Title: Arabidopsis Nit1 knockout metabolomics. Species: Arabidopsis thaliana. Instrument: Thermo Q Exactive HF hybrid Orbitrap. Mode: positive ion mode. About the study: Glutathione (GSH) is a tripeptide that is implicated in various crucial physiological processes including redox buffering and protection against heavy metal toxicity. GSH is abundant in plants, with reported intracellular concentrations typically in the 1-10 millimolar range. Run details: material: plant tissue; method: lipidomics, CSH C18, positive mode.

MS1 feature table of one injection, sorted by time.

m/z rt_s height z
214.0332 271 3.7e5 -
132.1384 271 3.3e5 -
195.1575 271 3.3e5 -
806.5772 271 8.4e5 1
646.9291 271 4.4e5 -
967.5753 271 3.4e5 -
214.0708 271 3.3e5 -
601.5193 272 2.9e6 1
878.5776 272 2.4e6 1
861.5506 272 1.3e6 -
784.5560 272 1.3e6 1
429.3733 272 1.2e6 1
445.3682 272 8.3e5 -
909.5001 272 7.9e5 -
910.5031 272 7.3e5 1
476.4103 272 7.3e5 1
796.5961 272 3.5e6 1
774.5644 272 1.1e6 -
214.1056 272 4.9e5 -
748.6120 272 3.8e5 -
688.4915 273 3.6e6 1
159.0112 273 5.8e5 -
385.3466 273 2.4e6 1
337.2741 273 2.0e6 1
563.4679 273 1.4e6 -
715.5106 273 5.1e5 -
309.2427 273 1.8e6 -
192.3881 273 6.1e5 -
751.5357 273 6.0e5 -
571.4720 274 2.7e6 1
756.1753 274 2.4e6 2
750.8623 274 2.0e6 -
762.3112 274 1.7e6 -
192.1370 274 1.6e6 -
192.1424 274 9.3e5 -
189.6419 274 1.8e6 -
125.0000 274 1.3e6 -
311.2585 274 1.2e6 -
739.4192 274 1.2e6 -
184.0736 275 4.0e6 -
